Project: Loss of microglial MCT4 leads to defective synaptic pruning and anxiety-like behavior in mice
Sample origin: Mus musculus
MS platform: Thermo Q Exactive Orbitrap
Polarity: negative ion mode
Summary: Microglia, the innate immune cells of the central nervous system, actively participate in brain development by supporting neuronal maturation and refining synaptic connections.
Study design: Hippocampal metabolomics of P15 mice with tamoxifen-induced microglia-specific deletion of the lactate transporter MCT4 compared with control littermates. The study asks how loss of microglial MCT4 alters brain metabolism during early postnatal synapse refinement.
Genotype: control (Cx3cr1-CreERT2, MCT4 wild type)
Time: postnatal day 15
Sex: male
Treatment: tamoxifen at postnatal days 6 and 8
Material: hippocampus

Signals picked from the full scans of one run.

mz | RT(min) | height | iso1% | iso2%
537.383 | 2.13 | 4.2e3 | - | -
284.267 | 2.13 | 4.0e3 | - | -
375.313 | 2.13 | 4.0e3 | - | -
393.312 | 2.13 | 3.4e3 | - | -
588.341 | 2.13 | 3.2e3 | - | -
404.328 | 2.13 | 3.2e3 | - | -
501.434 | 2.14 | 1.7e4 | - | -
425.185 | 2.16 | 5.7e4 | 25 | -
403.288 | 2.16 | 4.5e4 | 28 | -
454.273 | 2.16 | 3.4e4 | - | -
295.227 | 2.16 | 1.4e4 | - | -
343.267 | 2.16 | 6.3e3 | - | -
677.449 | 2.16 | 3.2e3 | - | -
407.265 | 2.17 | 9.1e4 | 24 | -
157.051 | 2.17 | 7.4e4 | 10 | -
121.051 | 2.17 | 7.2e4 | - | -
159.066 | 2.17 | 5.1e4 | 9 | -
147.066 | 2.17 | 4.7e4 | - | -
341.174 | 2.17 | 4.3e4 | - | -
171.067 | 2.17 | 4.3e4 | 11 | -
186.078 | 2.17 | 3.8e4 | - | -
172.062 | 2.17 | 3.4e4 | - | -
144.055 | 2.17 | 3.1e4 | - | -
198.078 | 2.17 | 2.4e4 | - | -
173.082 | 2.17 | 2.2e4 | - | -
130.027 | 2.17 | 2.2e4 | - | -
175.061 | 2.17 | 1.9e4 | - | -
161.082 | 2.17 | 1.8e4 | - | -
405.304 | 2.17 | 1.8e4 | - | -
225.089 | 2.17 | 1.8e4 | - | -
169.051 | 2.17 | 1.7e4 | - | -
174.077 | 2.17 | 1.6e4 | - | -
128.011 | 2.17 | 1.6e4 | - | -
271.228 | 2.17 | 1.5e4 | - | -
200.093 | 2.17 | 1.5e4 | - | -
184.025 | 2.17 | 1.3e4 | - | -
144.030 | 2.17 | 1.3e4 | - | -
167.035 | 2.17 | 1.3e4 | - | -
187.061 | 2.17 | 1.2e4 | - | -
160.025 | 2.17 | 1.2e4 | - | -
160.050 | 2.17 | 1.2e4 | - | -
269.212 | 2.17 | 1.2e4 | - | -
202.073 | 2.17 | 1.1e4 | - | -
197.057 | 2.17 | 1.1e4 | - | -
183.041 | 2.17 | 1.0e4 | - | -
148.062 | 2.17 | 8.3e3 | - | -
216.088 | 2.17 | 8.1e3 | - | -
154.027 | 2.17 | 8.1e3 | - | -
381.196 | 2.17 | 8.0e3 | - | -
227.068 | 2.17 | 7.8e3 | - | -
545.263 | 2.17 | 7.5e3 | - | -
162.077 | 2.17 | 7.5e3 | - | -
204.088 | 2.17 | 7.1e3 | - | -
319.227 | 2.17 | 6.8e3 | - | -
134.895 | 2.17 | 6.8e3 | - | -
421.299 | 2.17 | 6.8e3 | - | -
208.062 | 2.17 | 6.8e3 | - | -
211.037 | 2.17 | 5.7e3 | - | -
779.515 | 2.17 | 5.7e3 | - | -
215.068 | 2.17 | 5.5e3 | - | -
151.061 | 2.17 | 5.5e3 | - | -
201.041 | 2.17 | 5.4e3 | - | -
197.082 | 2.17 | 5.4e3 | - | -
145.998 | 2.17 | 5.1e3 | - | -
174.066 | 2.17 | 5.0e3 | - | -
224.093 | 2.17 | 5.0e3 | - | -
641.570 | 2.17 | 4.5e3 | - | -
614.357 | 2.17 | 4.5e3 | - | -
104.024 | 2.18 | 8.6e4 | - | -
118.040 | 2.18 | 8.6e4 | - | -
69.008 | 2.18 | 8.5e4 | - | -
134.035 | 2.18 | 8.4e4 | - | -
65.013 | 2.18 | 7.6e4 | - | -
124.050 | 2.18 | 7.3e4 | - | -
94.003 | 2.18 | 7.0e4 | - | -
97.003 | 2.18 | 6.8e4 | - | -
80.000 | 2.18 | 6.3e4 | - | -
132.019 | 2.18 | 6.1e4 | - | -
107.024 | 2.18 | 6.0e4 | - | -
102.008 | 2.18 | 5.8e4 | - | -
145.014 | 2.18 | 5.8e4 | - | -
66.008 | 2.18 | 5.6e4 | - | -
159.030 | 2.18 | 5.6e4 | - | -
95.024 | 2.18 | 5.5e4 | - | -
161.046 | 2.18 | 4.7e4 | - | -
133.014 | 2.18 | 4.7e4 | - | -
103.016 | 2.18 | 4.6e4 | - | -
143.035 | 2.18 | 4.6e4 | - | -
107.011 | 2.18 | 4.6e4 | - | -
65.997 | 2.18 | 4.5e4 | - | -
144.019 | 2.18 | 4.2e4 | - | -
89.013 | 2.18 | 4.2e4 | - | -
136.050 | 2.18 | 4.2e4 | - | -
109.003 | 2.18 | 4.1e4 | - | -
170.046 | 2.18 | 4.1e4 | - | -
123.030 | 2.18 | 4.1e4 | - | -
155.035 | 2.18 | 4.0e4 | - | -
110.034 | 2.18 | 3.8e4 | - | -
119.024 | 2.18 | 3.7e4 | - | -
68.013 | 2.18 | 3.6e4 | - | -
149.046 | 2.18 | 3.6e4 | - | -
148.050 | 2.18 | 3.5e4 | - | -
82.039 | 2.18 | 3.5e4 | - | -
146.035 | 2.18 | 3.5e4 | - | -
163.025 | 2.18 | 3.5e4 | - | -
82.028 | 2.18 | 3.5e4 | - | -
163.061 | 2.18 | 3.4e4 | - | -
105.044 | 2.18 | 3.3e4 | - | -
138.030 | 2.18 | 3.3e4 | - | -
111.018 | 2.18 | 3.2e4 | - | -
158.046 | 2.18 | 3.1e4 | - | -
174.041 | 2.18 | 3.1e4 | - | -
97.039 | 2.18 | 3.1e4 | - | -
121.998 | 2.18 | 3.0e4 | - | -
96.008 | 2.18 | 3.0e4 | - | -
156.030 | 2.18 | 3.0e4 | - | -
98.023 | 2.18 | 2.9e4 | - | -
133.998 | 2.18 | 2.8e4 | - | -
119.035 | 2.18 | 2.8e4 | - | -
136.014 | 2.18 | 2.8e4 | - | -
184.062 | 2.18 | 2.7e4 | - | -
142.015 | 2.18 | 2.7e4 | - | -
186.041 | 2.18 | 2.7e4 | - | -
123.019 | 2.18 | 2.7e4 | - | -
121.014 | 2.18 | 2.6e4 | - | -
150.030 | 2.18 | 2.6e4 | - | -
98.034 | 2.18 | 2.5e4 | - | -
158.035 | 2.18 | 2.4e4 | - | -
172.025 | 2.18 | 2.4e4 | - | -
96.055 | 2.18 | 2.2e4 | - | -
146.046 | 2.18 | 2.2e4 | - | -
171.030 | 2.18 | 2.1e4 | - | -
138.066 | 2.18 | 2.1e4 | - | -
134.071 | 2.18 | 2.0e4 | - | -
121.039 | 2.18 | 1.9e4 | - | -
79.029 | 2.18 | 1.9e4 | - | -
121.027 | 2.18 | 1.9e4 | - | -
148.014 | 2.18 | 1.8e4 | - | -
185.046 | 2.18 | 1.8e4 | - | -
157.014 | 2.18 | 1.8e4 | - | -
79.016 | 2.18 | 1.8e4 | - | -
80.024 | 2.18 | 1.7e4 | - | -
135.019 | 2.18 | 1.7e4 | - | -
121.003 | 2.18 | 1.7e4 | - | -
200.057 | 2.18 | 1.7e4 | - | -
84.007 | 2.18 | 1.7e4 | - | -
98.011 | 2.18 | 1.7e4 | - | -
82.016 | 2.18 | 1.6e4 | - | -
151.025 | 2.18 | 1.6e4 | - | -
132.030 | 2.18 | 1.5e4 | - | -
161.009 | 2.18 | 1.5e4 | - | -
67.029 | 2.18 | 1.5e4 | - | -
85.003 | 2.18 | 1.5e4 | - | -
135.066 | 2.18 | 1.5e4 | - | -
160.062 | 2.18 | 1.4e4 | - | -
96.019 | 2.18 | 1.4e4 | - | -
104.011 | 2.18 | 1.4e4 | - | -
177.041 | 2.18 | 1.4e4 | - | -
162.041 | 2.18 | 1.3e4 | - | -
99.990 | 2.18 | 1.3e4 | - | -
125.034 | 2.18 | 1.3e4 | - | -
114.008 | 2.18 | 1.3e4 | - | -
100.014 | 2.18 | 1.2e4 | - | -
183.067 | 2.18 | 1.2e4 | - | -
137.045 | 2.18 | 1.2e4 | - | -
81.044 | 2.18 | 1.2e4 | - | -
109.998 | 2.18 | 1.2e4 | - | -
75.007 | 2.18 | 1.1e4 | - | -
164.045 | 2.18 | 1.1e4 | - | -
160.014 | 2.18 | 1.1e4 | - | -
162.066 | 2.18 | 1.1e4 | - | -
162.030 | 2.18 | 1.1e4 | - | -
146.022 | 2.18 | 1.1e4 | - | -
202.036 | 2.18 | 1.1e4 | - | -
72.992 | 2.18 | 1.1e4 | - | -
183.030 | 2.18 | 1.0e4 | - | -
126.029 | 2.18 | 1.0e4 | - | -
123.006 | 2.18 | 9.8e3 | - | -
148.025 | 2.18 | 9.6e3 | - | -
139.025 | 2.18 | 9.5e3 | - | -
212.057 | 2.18 | 9.5e3 | - | -
152.045 | 2.18 | 9.4e3 | - | -
199.036 | 2.18 | 9.3e3 | - | -
105.032 | 2.18 | 9.3e3 | - | -
174.030 | 2.18 | 9.3e3 | - | -
190.036 | 2.18 | 9.1e3 | - | -
188.093 | 2.18 | 9.1e3 | - | -
105.008 | 2.18 | 9.0e3 | - | -
165.077 | 2.18 | 9.0e3 | - | -
189.041 | 2.18 | 8.9e3 | - | -
105.019 | 2.18 | 8.7e3 | - | -
140.045 | 2.18 | 8.5e3 | - | -
128.024 | 2.18 | 8.4e3 | - | -
178.061 | 2.18 | 8.4e3 | - | -
129.019 | 2.18 | 8.3e3 | - | -
214.073 | 2.18 | 8.3e3 | - | -
225.052 | 2.18 | 8.0e3 | - | -
160.038 | 2.18 | 7.4e3 | - | -
119.047 | 2.18 | 7.4e3 | - | -
100.002 | 2.18 | 6.9e3 | - | -
